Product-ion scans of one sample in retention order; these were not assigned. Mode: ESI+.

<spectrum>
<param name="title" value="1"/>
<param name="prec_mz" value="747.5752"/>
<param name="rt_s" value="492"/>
<MZ>95.0845 97.1003 124.9983 146.9839 164.0075 167.9804 184.0734 185.0770 186.0766 361.2777 570.5247 603.5339 604.5364 605.5497 606.5519 694.5152 744.5742 747.5806</MZ>
<h>17 12 18 26 12 11 999 119 34 20 68 185 95 63 30 34 32 24</h>
</spectrum>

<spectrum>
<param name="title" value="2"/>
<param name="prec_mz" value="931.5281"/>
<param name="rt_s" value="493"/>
<MZ>146.9826 184.0744 286.9921 287.9998 305.0028 485.2057 570.5175 694.5121 731.4913 753.5795 780.5499 791.5762 806.5597 931.5289</MZ>
<h>49 73 973 77 178 61 60 58 47 87 56 56 71 999</h>
</spectrum>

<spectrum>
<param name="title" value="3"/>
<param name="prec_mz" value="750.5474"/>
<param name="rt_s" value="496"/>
<MZ>86.0977 133.1021 146.9818 184.0733 185.0771 361.2740 362.2798 548.5427 570.5220 571.5248 572.5233 613.5484 694.5151 695.5149 696.5204 707.5027 747.5170 750.5371</MZ>
<h>50 37 185 482 84 124 36 49 999 275 39 53 885 323 51 64 62 41</h>
</spectrum>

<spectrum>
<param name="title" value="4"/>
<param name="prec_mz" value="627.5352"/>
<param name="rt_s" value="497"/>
<MZ>109.1016 123.1163 133.1042 137.1328 140.0669 157.1068 171.1176 203.1810 341.3034 342.3077 477.9917 541.9954 560.0272 561.0279 624.0330 625.0350 627.5322</MZ>
<h>38 37 34 29 31 35 35 47 142 60 29 52 39 40 999 221 195</h>
</spectrum>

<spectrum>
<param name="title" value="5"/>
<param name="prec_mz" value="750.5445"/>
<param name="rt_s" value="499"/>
<MZ>146.9822 184.0735 185.0771 361.2752 389.3085 441.2260 548.5420 570.5234 571.5254 572.5221 606.5470 613.5539 694.5136 695.5199 696.5244 747.5182 747.5767 750.5397</MZ>
<h>203 551 75 86 29 34 44 999 291 49 35 79 758 250 85 46 44 45</h>
</spectrum>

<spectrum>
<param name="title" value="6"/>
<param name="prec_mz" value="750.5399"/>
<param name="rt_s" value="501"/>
<MZ>86.0979 146.9816 164.0080 184.0732 185.0777 361.2716 548.5405 570.5213 571.5259 572.5251 606.5496 613.5582 694.5136 695.5190 707.4901 747.5183 747.5709 750.5392</MZ>
<h>87 293 71 656 116 105 40 986 327 41 59 70 999 349 52 51 48 40</h>
</spectrum>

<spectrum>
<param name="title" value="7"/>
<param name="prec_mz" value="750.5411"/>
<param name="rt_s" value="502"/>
<MZ>86.0960 146.9808 164.0081 184.0737 185.0766 361.2726 389.3040 530.5284 570.5220 571.5257 606.5560 613.5547 694.5158 695.5195 707.4922 747.5098 747.5720 750.5427</MZ>
<h>102 197 47 529 69 86 37 44 999 296 45 72 928 332 43 47 44 51</h>
</spectrum>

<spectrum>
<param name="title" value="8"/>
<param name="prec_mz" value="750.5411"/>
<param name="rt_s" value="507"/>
<MZ>86.0954 146.9816 164.0085 184.0733 185.0766 361.2746 389.3061 530.5287 548.5405 570.5222 571.5271 606.5500 613.5504 694.5160 695.5191 696.5208 707.5082 747.5687</MZ>
<h>56 212 39 661 62 71 40 42 58 999 300 35 72 919 263 35 47 40</h>
</spectrum>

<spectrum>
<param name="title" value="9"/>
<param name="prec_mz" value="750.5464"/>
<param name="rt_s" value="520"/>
<MZ>86.0968 146.9810 164.0079 184.0736 185.0770 307.2993 361.2751 530.5259 570.5225 571.5263 606.5403 613.5580 694.5150 695.5162 696.5197 707.4985 747.5720 750.5501</MZ>
<h>91 176 36 507 75 35 63 57 999 313 36 72 930 322 49 72 42 37</h>
</spectrum>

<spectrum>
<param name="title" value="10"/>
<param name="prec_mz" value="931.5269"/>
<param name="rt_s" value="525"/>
<MZ>146.9841 184.0723 283.0140 286.9902 305.0024 731.5036 732.5027 753.5939 754.5955 757.5040 764.5608 780.5427 790.5637 791.5754 792.5813 816.5770 928.5190 931.5265</MZ>
<h>51 167 53 999 150 62 134 80 63 59 78 94 82 81 91 102 66 904</h>
</spectrum>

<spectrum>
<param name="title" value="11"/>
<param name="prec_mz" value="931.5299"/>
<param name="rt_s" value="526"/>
<MZ>146.9808 184.0761 286.9899 287.9941 304.9980 628.5449 731.4907 732.4916 753.5812 790.5653 806.5600 816.5807 931.5251</MZ>
<h>54 81 934 115 129 50 55 51 81 79 63 59 999</h>
</spectrum>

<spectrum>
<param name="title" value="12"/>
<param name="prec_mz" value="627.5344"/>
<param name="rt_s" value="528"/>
<MZ>94.0708 95.0857 107.0847 111.1165 140.0714 203.1772 295.1495 341.3053 342.3067 354.9482 456.9991 480.0037 541.0049 542.0172 623.0311 624.0342 625.0375 627.5344</MZ>
<h>35 103 46 44 40 91 46 236 66 35 34 60 44 88 80 999 239 305</h>
</spectrum>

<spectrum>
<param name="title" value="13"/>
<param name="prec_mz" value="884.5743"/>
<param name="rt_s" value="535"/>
<MZ>95.0853 119.0858 133.1008 155.0093 171.1173 203.1796 267.2697 269.2254 283.0181 341.3057 342.3083 395.3173 627.5347 628.5357 629.5421 757.5166 816.5899 817.5907</MZ>
<h>28 17 26 23 16 84 37 52 95 479 74 32 999 333 46 48 38 27</h>
</spectrum>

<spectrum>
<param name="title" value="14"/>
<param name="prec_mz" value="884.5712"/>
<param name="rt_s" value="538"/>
<MZ>95.0864 109.1017 119.0859 203.1796 267.2680 269.2242 283.0199 341.3048 342.3095 361.2727 395.3146 627.5341 628.5385 629.5418 757.5140 758.5178 816.5884 817.5910</MZ>
<h>22 20 29 61 43 35 85 435 76 19 31 999 343 49 28 21 38 25</h>
</spectrum>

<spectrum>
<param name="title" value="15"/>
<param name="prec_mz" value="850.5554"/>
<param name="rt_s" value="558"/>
<MZ>146.9809 184.0721 185.0699 504.3522 577.5162 578.5277 599.5054 600.4988 721.4819 723.4941 724.5007 725.5120 780.5524 781.5619 782.5661 783.5718 784.5750 789.4767</MZ>
<h>385 193 32 46 75 61 289 102 43 434 207 57 94 38 999 618 154 42</h>
</spectrum>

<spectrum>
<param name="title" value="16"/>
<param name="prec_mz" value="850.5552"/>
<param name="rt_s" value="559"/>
<MZ>86.0967 146.9822 162.9510 164.9929 184.0728 504.3491 577.5186 597.4881 599.4984 600.5021 723.4900 724.4981 780.5616 782.5672 783.5716 784.5775 790.4911 848.5762</MZ>
<h>50 471 46 50 222 35 108 51 250 146 411 265 46 999 427 152 35 36</h>
</spectrum>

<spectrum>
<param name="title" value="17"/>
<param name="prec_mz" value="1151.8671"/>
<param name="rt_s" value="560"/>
<MZ>146.9813 184.0734 185.0775 599.5015 600.5048 707.4955 723.4942 724.4966 756.5524 757.5509 760.5858 761.5870 766.5663 780.5482 782.5672 783.5691 784.5739 790.5698</MZ>
<h>157 999 66 162 58 51 228 97 165 74 304 132 92 52 887 383 97 49</h>
</spectrum>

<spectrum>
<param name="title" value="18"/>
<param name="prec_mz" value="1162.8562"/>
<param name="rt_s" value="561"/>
<MZ>146.9819 184.0728 577.5206 599.5005 600.5067 723.4926 724.5002 756.5468 760.5841 766.5742 782.5670 783.5699 784.5689 790.5675 792.5894 816.5813 832.5810 833.5792</MZ>
<h>163 461 60 118 54 258 109 54 79 64 999 417 137 67 39 42 54 47</h>
</spectrum>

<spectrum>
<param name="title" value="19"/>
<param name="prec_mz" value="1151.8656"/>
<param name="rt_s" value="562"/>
<MZ>86.0965 146.9816 184.0732 185.0764 577.5174 599.5005 600.5050 723.4953 724.4998 756.5516 757.5535 760.5837 761.5898 766.5737 767.5787 782.5666 783.5691 784.5722</MZ>
<h>45 195 999 65 71 157 55 210 89 137 59 296 159 120 51 826 363 122</h>
</spectrum>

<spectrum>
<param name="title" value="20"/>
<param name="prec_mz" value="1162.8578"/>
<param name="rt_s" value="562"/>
<MZ>146.9816 184.0736 577.5186 599.4998 600.5038 723.4949 724.4945 731.4991 756.5540 760.5859 766.5660 780.5549 782.5672 783.5707 784.5756 790.5714 792.5879 832.5841</MZ>
<h>167 387 52 147 65 256 93 33 37 54 39 35 999 408 132 41 34 48</h>
</spectrum>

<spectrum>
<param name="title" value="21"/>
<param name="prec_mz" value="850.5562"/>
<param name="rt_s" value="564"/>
<MZ>86.0968 146.9817 184.0738 478.3270 577.5227 578.5181 599.5005 600.5060 601.5024 723.4929 724.4938 725.5104 760.5871 780.5495 782.5653 783.5706 784.5747 848.5485</MZ>
<h>44 371 193 26 99 67 224 123 27 422 141 30 27 48 999 589 103 26</h>
</spectrum>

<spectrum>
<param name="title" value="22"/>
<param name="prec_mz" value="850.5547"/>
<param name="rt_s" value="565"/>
<MZ>86.0965 146.9821 184.0739 185.0788 577.5194 578.5227 599.5016 600.5017 723.4938 724.4958 725.4977 780.5519 781.5417 782.5667 783.5715 784.5742 785.5665 850.5532</MZ>
<h>40 295 171 20 56 64 240 79 261 113 47 35 33 999 435 79 35 28</h>
</spectrum>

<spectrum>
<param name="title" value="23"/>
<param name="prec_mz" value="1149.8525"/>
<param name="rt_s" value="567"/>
<MZ>146.9818 184.0735 185.0769 577.5225 599.5015 600.5014 723.4940 724.4958 753.5961 756.5475 757.5563 760.5845 761.5884 762.5904 766.5718 782.5683 783.5694 784.5720</MZ>
<h>150 999 73 43 112 40 209 92 34 125 43 350 128 41 49 797 334 84</h>
</spectrum>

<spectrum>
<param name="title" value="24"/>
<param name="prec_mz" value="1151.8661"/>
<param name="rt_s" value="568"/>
<MZ>86.0968 146.9818 184.0732 185.0776 577.5176 599.5004 600.5056 723.4941 724.4944 756.5493 757.5594 760.5837 761.5884 762.5849 766.5715 782.5665 783.5705 784.5714</MZ>
<h>56 141 999 61 56 110 69 227 85 121 38 322 166 48 61 788 329 101</h>
</spectrum>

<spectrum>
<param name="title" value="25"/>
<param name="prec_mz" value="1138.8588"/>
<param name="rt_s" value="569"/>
<MZ>146.9812 184.0735 185.0766 577.5158 599.4979 707.5034 723.4911 724.4965 734.5660 753.5882 756.5524 757.5566 760.5856 761.5840 766.5732 782.5668 783.5704 784.5637</MZ>
<h>70 999 62 42 73 43 114 82 79 47 156 63 234 53 77 464 199 60</h>
</spectrum>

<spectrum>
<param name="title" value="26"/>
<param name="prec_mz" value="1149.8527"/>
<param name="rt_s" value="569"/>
<MZ>146.9818 184.0733 185.0761 577.5243 599.4999 600.5042 723.4950 724.4960 753.5858 756.5490 757.5490 760.5855 761.5882 762.5899 766.5661 782.5673 783.5707 784.5740</MZ>
<h>143 999 47 36 134 53 215 94 34 102 35 389 142 45 59 720 354 88</h>
</spectrum>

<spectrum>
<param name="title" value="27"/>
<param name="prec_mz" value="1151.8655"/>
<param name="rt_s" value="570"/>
<MZ>86.0962 146.9814 184.0732 185.0772 577.5197 599.4998 600.5028 723.4925 724.4968 756.5518 757.5519 760.5842 761.5901 762.5897 766.5727 782.5662 783.5721 784.5738</MZ>
<h>43 131 999 59 54 112 63 184 83 105 49 320 157 36 52 774 337 95</h>
</spectrum>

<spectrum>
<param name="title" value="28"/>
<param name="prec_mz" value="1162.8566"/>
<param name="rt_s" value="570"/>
<MZ>86.0969 146.9820 184.0735 577.5210 599.5016 600.5085 723.4955 724.4957 725.5003 756.5562 760.5847 780.5481 782.5675 783.5690 784.5720 785.5765 790.5714 792.5862</MZ>
<h>29 176 226 59 157 67 287 105 30 22 37 24 999 414 109 22 28 23</h>
</spectrum>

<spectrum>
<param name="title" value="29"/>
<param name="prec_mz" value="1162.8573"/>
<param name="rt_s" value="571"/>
<MZ>86.0968 146.9819 184.0736 577.5200 578.5223 599.5018 600.5058 723.4921 724.4973 725.5035 756.5527 760.5880 766.5749 780.5558 782.5674 783.5703 784.5715 785.5704</MZ>
<h>37 195 238 60 25 137 55 264 107 25 21 45 21 27 999 451 99 26</h>
</spectrum>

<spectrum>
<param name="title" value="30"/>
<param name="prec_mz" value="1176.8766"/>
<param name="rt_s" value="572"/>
<MZ>146.9815 184.0735 599.5054 723.4902 724.4949 756.5533 760.5811 761.5856 782.5661 783.5695 784.5703 808.5854 810.5999 811.5967 816.5894 817.5957 832.5833 833.5837</MZ>
<h>209 999 94 196 77 83 171 113 780 400 119 73 79 53 118 70 112 101</h>
</spectrum>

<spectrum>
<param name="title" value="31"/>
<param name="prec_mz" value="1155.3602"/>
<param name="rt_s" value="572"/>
<MZ>86.0963 146.9813 184.0733 185.0774 577.5188 599.5015 600.5059 707.4991 723.4940 724.4987 760.5850 761.5871 762.5912 766.5746 780.5483 782.5664 783.5685 784.5729</MZ>
<h>45 155 999 60 36 98 56 27 196 89 369 202 58 48 26 654 333 98</h>
</spectrum>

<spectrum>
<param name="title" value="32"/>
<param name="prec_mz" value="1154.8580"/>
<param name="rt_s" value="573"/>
<MZ>124.9989 146.9815 184.0732 185.0769 198.0895 577.5193 599.5001 600.5059 723.4924 724.4970 760.5844 761.5895 762.5927 766.5692 782.5672 783.5712 784.5743 785.5740</MZ>
<h>22 126 999 70 21 35 94 41 161 73 366 170 33 50 600 304 87 22</h>
</spectrum>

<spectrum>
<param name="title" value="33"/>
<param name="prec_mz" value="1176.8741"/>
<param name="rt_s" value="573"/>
<MZ>146.9810 184.0733 185.0779 599.4999 723.4920 724.4935 760.5896 761.5825 766.5783 782.5662 783.5691 784.5693 808.5807 809.5863 810.6004 816.5862 832.5767 833.5854</MZ>
<h>173 921 108 173 290 82 250 96 68 999 469 110 96 84 98 108 180 75</h>
</spectrum>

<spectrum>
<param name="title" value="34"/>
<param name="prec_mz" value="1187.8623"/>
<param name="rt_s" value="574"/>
<MZ>146.9821 184.0732 577.5221 599.5020 600.5036 649.5143 723.4941 724.4934 760.5889 761.5882 773.5108 774.5116 782.5677 783.5696 784.5760 832.5854 833.5842 834.5819</MZ>
<h>165 459 55 118 41 57 290 94 136 61 69 55 999 415 131 193 145 47</h>
</spectrum>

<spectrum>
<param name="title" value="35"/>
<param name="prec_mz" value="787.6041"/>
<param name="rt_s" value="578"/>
<MZ>86.0971 146.9818 184.0734 185.0765 578.5218 579.5267 600.5049 601.5079 603.5331 604.5395 724.4972 725.5009 726.5040 731.4974 783.5708 784.5742 785.5754 787.6034</MZ>
<h>30 225 999 66 49 41 71 80 55 20 48 90 20 36 55 164 42 30</h>
</spectrum>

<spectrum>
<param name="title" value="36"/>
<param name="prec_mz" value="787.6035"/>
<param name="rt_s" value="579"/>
<MZ>86.0964 146.9817 184.0732 185.0764 578.5234 579.5248 600.5048 601.5081 603.5350 604.5401 724.4975 725.4988 726.5032 731.4976 783.5704 784.5743 785.5739 787.6005</MZ>
<h>35 195 999 59 38 38 53 65 54 19 43 70 18 26 35 123 38 28</h>
</spectrum>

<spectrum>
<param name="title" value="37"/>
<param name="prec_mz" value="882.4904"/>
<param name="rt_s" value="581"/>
<MZ>184.0726 185.0762 203.1778 267.2670 283.0197 289.9839 305.9791 306.9799 307.9818 341.3088 603.5301 627.5337 628.5377 761.5957 762.5887 782.5685 783.5737 882.4908</MZ>
<h>230 76 51 60 201 59 999 179 66 270 71 623 104 59 54 80 70 448</h>
</spectrum>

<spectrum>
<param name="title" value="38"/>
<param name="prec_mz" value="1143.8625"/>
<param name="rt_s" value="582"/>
<MZ>146.9820 184.0731 185.0736 599.5012 707.4936 723.4915 724.5034 744.5907 753.5910 756.5504 757.5494 760.5834 761.5909 762.5976 766.5707 782.5671 783.5692 784.5692</MZ>
<h>173 999 57 138 49 216 92 87 57 139 98 187 65 44 136 766 292 85</h>
</spectrum>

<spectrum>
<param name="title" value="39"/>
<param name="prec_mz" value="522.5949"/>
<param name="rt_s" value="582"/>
<MZ>99.0434 125.0003 184.0742 195.0972 270.3212 522.5992</MZ>
<h>34 38 377 31 32 999</h>
</spectrum>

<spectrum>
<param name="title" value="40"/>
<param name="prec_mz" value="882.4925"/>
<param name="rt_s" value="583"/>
<MZ>111.1157 119.0859 184.0734 185.0792 203.1807 283.0191 305.9818 306.9857 307.9884 341.3044 603.5314 627.5364 628.5372 757.5226 782.5851 783.5729 880.4792 882.4918</MZ>
<h>42 63 216 72 48 374 999 142 63 384 79 641 129 53 70 44 45 441</h>
</spectrum>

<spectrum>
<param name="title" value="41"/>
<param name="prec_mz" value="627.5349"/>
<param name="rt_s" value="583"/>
<MZ>186.9632 341.3050 342.3070 352.9576 393.9766 395.9854 415.9671 542.0108 560.0164 623.0271 624.0343 625.0353 625.3076 627.5358</MZ>
<h>44 65 45 39 42 42 43 109 84 47 999 261 57 150</h>
</spectrum>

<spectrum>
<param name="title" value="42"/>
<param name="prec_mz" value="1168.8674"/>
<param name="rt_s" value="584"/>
<MZ>86.0968 146.9822 184.0730 185.0781 504.3463 578.5286 599.5032 723.4948 724.4990 760.5826 761.5905 782.5660 783.5707 784.5720 790.5701 792.5870 793.5933 816.5816</MZ>
<h>70 197 999 58 70 62 93 215 94 195 110 847 391 122 72 104 76 90</h>
</spectrum>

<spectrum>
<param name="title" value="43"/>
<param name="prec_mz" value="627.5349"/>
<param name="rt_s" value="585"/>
<MZ>119.0827 133.1007 264.2639 283.2637 297.2749 341.3012 393.9714 478.0060 540.0031 542.0071 560.0254 561.0259 624.0336 625.0399 625.3280 627.5372</MZ>
<h>39 37 39 44 41 64 39 50 38 186 62 38 999 180 50 104</h>
</spectrum>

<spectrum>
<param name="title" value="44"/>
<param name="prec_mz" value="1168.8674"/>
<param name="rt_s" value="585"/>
<MZ>146.9818 184.0734 185.0748 577.5218 578.5219 599.5018 723.4937 724.4956 760.5815 761.5908 782.5659 783.5690 784.5712 786.5916 792.5826 794.6063 808.5801 816.5885</MZ>
<h>216 999 69 63 59 108 209 93 211 116 655 375 130 59 80 56 86 116</h>
</spectrum>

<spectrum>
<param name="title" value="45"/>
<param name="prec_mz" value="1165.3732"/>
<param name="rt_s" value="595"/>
<MZ>86.0961 146.9812 184.0733 185.0762 577.5232 578.5201 599.5027 600.5046 723.4934 724.4982 725.4991 760.5835 761.5896 782.5673 783.5695 784.5709 786.5990 808.5771</MZ>
<h>34 201 427 24 72 24 148 73 283 116 26 104 48 999 527 125 40 52</h>
</spectrum>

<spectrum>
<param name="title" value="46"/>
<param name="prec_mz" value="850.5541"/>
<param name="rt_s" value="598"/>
<MZ>86.0959 146.9819 184.0734 305.9808 478.3310 551.5060 577.5117 578.5277 599.4997 600.5114 601.5109 723.4925 724.5020 725.4999 782.5663 783.5748 784.5771 785.5943</MZ>
<h>75 312 140 45 29 27 100 91 197 100 26 481 202 39 999 519 95 35</h>
</spectrum>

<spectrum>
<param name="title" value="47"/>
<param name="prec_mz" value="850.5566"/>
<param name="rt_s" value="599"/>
<MZ>146.9817 184.0725 305.9790 478.3277 504.3438 505.3552 577.5182 578.5268 599.5016 600.5053 601.5081 723.4976 724.4916 780.5598 782.5690 783.5712 784.5735 785.5736</MZ>
<h>478 217 29 36 32 28 142 86 407 137 39 449 137 27 999 542 138 35</h>
</spectrum>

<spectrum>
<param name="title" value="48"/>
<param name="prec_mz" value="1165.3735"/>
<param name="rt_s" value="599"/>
<MZ>146.9819 184.0735 185.0768 577.5180 599.5025 600.5020 723.4958 724.4971 725.5052 760.5832 761.5867 782.5663 783.5704 784.5720 786.6005 808.5810 809.5829 816.5840</MZ>
<h>174 437 32 56 136 60 270 103 30 110 57 999 449 140 41 59 27 24</h>
</spectrum>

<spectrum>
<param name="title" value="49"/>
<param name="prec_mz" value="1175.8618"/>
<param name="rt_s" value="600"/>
<MZ>86.0963 146.9817 184.0732 577.5112 599.5030 600.5035 723.4919 724.5003 749.5137 760.5881 761.5874 782.5659 783.5674 784.5741 808.5815 809.5861 810.5859 816.5936</MZ>
<h>60 203 590 42 169 70 248 80 65 137 75 999 406 128 349 207 69 104</h>
</spectrum>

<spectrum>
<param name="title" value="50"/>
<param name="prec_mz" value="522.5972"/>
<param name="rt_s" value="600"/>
<MZ>124.9998 184.0734 520.3566 522.5974</MZ>
<h>20 296 18 999</h>
</spectrum>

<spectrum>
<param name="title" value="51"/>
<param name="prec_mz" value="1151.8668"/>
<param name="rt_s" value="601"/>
<MZ>86.0960 146.9814 184.0736 185.0766 198.0889 577.5193 599.5016 600.5056 723.4927 724.4960 756.5532 760.5839 761.5872 762.5910 766.5729 782.5663 783.5709 784.5746</MZ>
<h>27 103 999 67 19 33 84 33 154 75 38 370 155 49 16 586 253 79</h>
</spectrum>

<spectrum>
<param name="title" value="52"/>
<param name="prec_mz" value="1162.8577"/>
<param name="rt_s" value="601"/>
<MZ>86.0967 146.9816 184.0734 577.5198 578.5217 599.4995 600.4998 723.4927 724.4987 749.5112 760.5831 761.5911 782.5685 783.5717 784.5731 786.5984 808.5798 809.5864</MZ>
<h>28 175 420 57 30 145 59 296 112 28 132 58 999 419 120 44 67 41</h>
</spectrum>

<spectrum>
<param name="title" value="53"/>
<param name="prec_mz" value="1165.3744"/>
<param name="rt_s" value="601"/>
<MZ>146.9820 184.0735 185.0765 577.5202 578.5212 599.5007 600.5010 723.4927 724.4992 760.5832 761.5901 782.5665 783.5695 784.5710 786.5951 808.5835 809.5828 816.5875</MZ>
<h>207 552 32 64 32 164 60 250 116 123 61 999 422 136 38 98 42 31</h>
</spectrum>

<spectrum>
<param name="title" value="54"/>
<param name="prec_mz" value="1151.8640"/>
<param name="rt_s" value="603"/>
<MZ>86.0968 146.9813 184.0732 185.0770 198.0880 577.5177 599.5026 600.5041 723.4964 724.4949 725.5008 756.5504 760.5845 761.5876 762.5912 782.5665 783.5696 784.5729</MZ>
<h>24 90 999 54 23 39 82 38 165 72 19 37 356 161 41 582 274 73</h>
</spectrum>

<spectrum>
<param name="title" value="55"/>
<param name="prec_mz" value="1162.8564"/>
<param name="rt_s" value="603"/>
<MZ>86.0965 146.9819 184.0733 185.0760 577.5200 599.4981 600.5027 723.4931 724.4951 749.5049 760.5829 761.5908 782.5664 783.5692 784.5738 786.5970 808.5811 809.5839</MZ>
<h>47 164 488 26 42 144 62 263 105 29 122 64 999 420 111 59 64 30</h>
</spectrum>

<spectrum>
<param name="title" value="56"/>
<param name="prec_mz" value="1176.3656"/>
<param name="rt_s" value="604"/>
<MZ>86.0960 146.9809 184.0735 577.5185 599.4976 600.5051 723.4933 724.4993 749.5118 760.5846 782.5661 783.5697 784.5699 786.6024 808.5811 809.5920 810.5920 816.5903</MZ>
<h>63 279 590 80 163 79 253 127 128 105 999 472 139 60 382 138 61 122</h>
</spectrum>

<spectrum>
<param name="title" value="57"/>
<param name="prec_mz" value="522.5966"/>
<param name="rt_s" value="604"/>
<MZ>184.0728 298.3474 520.4048 522.5964</MZ>
<h>276 23 23 999</h>
</spectrum>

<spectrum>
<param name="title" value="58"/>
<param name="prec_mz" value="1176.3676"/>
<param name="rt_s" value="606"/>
<MZ>146.9808 184.0732 577.5243 599.4977 600.5071 723.4945 724.4926 749.5096 757.5167 760.5872 782.5660 783.5698 784.5740 786.5967 808.5842 809.5879 810.5945 816.5867</MZ>
<h>275 651 70 158 82 281 142 97 59 133 999 439 130 78 378 182 102 112</h>
</spectrum>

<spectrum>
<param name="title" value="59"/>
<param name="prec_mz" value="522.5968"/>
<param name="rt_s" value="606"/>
<MZ>184.0732 298.3474 522.5974</MZ>
<h>338 28 999</h>
</spectrum>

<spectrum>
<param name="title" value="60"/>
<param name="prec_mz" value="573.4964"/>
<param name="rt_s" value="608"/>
<MZ>184.0742 570.5254 571.5295 573.4966</MZ>
<h>105 203 83 999</h>
</spectrum>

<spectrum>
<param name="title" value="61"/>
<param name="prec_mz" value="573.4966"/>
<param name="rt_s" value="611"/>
<MZ>123.0425 137.0623 184.0750 570.5261 571.5250 573.4962</MZ>
<h>21 33 115 98 92 999</h>
</spectrum>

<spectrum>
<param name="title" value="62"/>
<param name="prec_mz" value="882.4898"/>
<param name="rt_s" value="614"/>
<MZ>104.1079 123.0415 184.0744 269.2258 283.0191 303.9838 305.9816 306.9835 307.9790 341.3053 342.3104 603.5392 627.5326 757.5135 782.5702 816.5735 880.5062 882.4940</MZ>
<h>52 25 43 25 242 59 999 169 29 170 30 60 425 76 30 38 40 430</h>
</spectrum>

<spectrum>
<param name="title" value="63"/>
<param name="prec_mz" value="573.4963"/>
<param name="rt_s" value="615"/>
<MZ>184.0739 570.5223 571.4638 571.5236 573.4958</MZ>
<h>123 138 102 67 999</h>
</spectrum>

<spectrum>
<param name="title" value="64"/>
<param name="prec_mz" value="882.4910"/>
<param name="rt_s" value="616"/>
<MZ>104.1061 146.9827 184.0728 283.0184 303.9850 305.9811 306.9848 307.9810 341.3058 395.3175 603.5388 604.5436 627.5358 628.5365 782.5658 816.5811 880.4734 882.4929</MZ>
<h>30 37 54 225 34 999 163 28 76 30 52 29 266 73 60 29 54 323</h>
</spectrum>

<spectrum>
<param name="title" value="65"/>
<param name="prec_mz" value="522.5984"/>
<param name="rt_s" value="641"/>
<MZ>123.0432 179.0677 184.0738 185.0777 195.0987 209.0763 221.1137 235.1314 237.1075 253.1466 267.1169 279.1557 293.1760 298.3482 337.1996 519.3580 520.3384 522.5981</MZ>
<h>24 16 251 15 15 21 20 20 25 15 18 19 14 20 16 26 16 999</h>
</spectrum>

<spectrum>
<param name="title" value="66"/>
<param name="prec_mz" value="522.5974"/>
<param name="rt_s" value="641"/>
<MZ>86.0968 184.0732 221.1161 235.1374 237.1093 267.1206 275.1608 279.1254 293.1309 298.3477 507.4116 519.2838 519.3502 520.2490 520.5820 522.5983</MZ>
<h>35 291 17 28 26 18 25 16 19 27 17 18 30 18 17 999</h>
</spectrum>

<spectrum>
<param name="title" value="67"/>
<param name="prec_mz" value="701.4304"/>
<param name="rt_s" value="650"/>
<MZ>123.0401 181.0846 184.0748 193.0843 237.1086 266.2823 311.1479 329.1567 339.2893 340.2929 355.0730 364.2589 439.2154 563.5430 644.5954 698.4070 699.5482 701.4293</MZ>
<h>27 31 40 25 25 32 25 29 171 73 39 44 26 25 31 29 42 999</h>
</spectrum>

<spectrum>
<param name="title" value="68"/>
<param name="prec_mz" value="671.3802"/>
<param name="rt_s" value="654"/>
<MZ>123.0415 181.0837 193.0821 250.1151 252.2684 264.2686 282.2777 283.2611 309.1660 311.2939 312.3009 565.5148 575.5089 669.3294 669.4271 669.4937 669.5409 671.3818</MZ>
<h>42 70 32 40 36 169 63 84 36 94 42 43 41 116 61 39 33 999</h>
</spectrum>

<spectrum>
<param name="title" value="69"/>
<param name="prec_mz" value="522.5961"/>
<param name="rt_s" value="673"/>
<MZ>123.0419 137.0575 181.0863 184.0742 193.0820 195.0994 223.0936 235.1290 237.1094 270.3180 281.1757 293.1700 298.3518 309.1248 519.2552 519.3502 520.3612 522.5979</MZ>
<h>22 47 32 112 26 23 28 22 35 34 21 25 26 21 22 39 21 999</h>
</spectrum>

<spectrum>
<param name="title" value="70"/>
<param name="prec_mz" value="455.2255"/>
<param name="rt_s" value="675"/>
<MZ>113.0598 123.0428 181.0805 187.0359 193.0815 205.0831 209.0819 211.0960 223.0971 239.0930 251.1241 293.1414 321.1432 323.1442 325.1604 453.2129 453.2472 455.2199</MZ>
<h>399 416 554 705 390 424 999 344 411 533 500 365 432 378 428 504 390 437</h>
</spectrum>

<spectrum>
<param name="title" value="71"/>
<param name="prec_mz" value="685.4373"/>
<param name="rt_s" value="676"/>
<MZ>123.0419 181.0829 209.0784 211.0942 223.0996 339.1380 397.1797 647.3638 683.3861 683.4265 683.5867 685.4346</MZ>
<h>109 55 41 41 54 41 39 49 84 89 70 999</h>
</spectrum>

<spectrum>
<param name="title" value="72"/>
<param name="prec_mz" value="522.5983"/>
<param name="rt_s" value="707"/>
<MZ>123.0412 163.0732 165.0506 177.0889 181.0855 184.0742 237.1072 251.1215 270.3188 279.1602 291.1201 293.1347 295.1495 298.3484 403.3217 405.2151 519.3506 522.5961</MZ>
<h>52 52 28 26 55 44 41 37 32 25 23 32 44 45 23 25 36 999</h>
</spectrum>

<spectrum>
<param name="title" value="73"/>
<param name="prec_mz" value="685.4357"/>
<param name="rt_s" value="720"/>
<MZ>685.4351</MZ>
<h>999</h>
</spectrum>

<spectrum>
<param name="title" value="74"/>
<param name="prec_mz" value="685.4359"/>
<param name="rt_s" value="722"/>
<MZ>685.4356</MZ>
<h>999</h>
</spectrum>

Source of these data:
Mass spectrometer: maXis
Sample: blank or medium control
Study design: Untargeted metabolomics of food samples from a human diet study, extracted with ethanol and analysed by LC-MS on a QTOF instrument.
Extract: ethanol
Material: food
Method: C18 RP-UPLC, Bruker maXis Impact QTOF
Project: ONR - Human Diet - QTOF
Tags: food
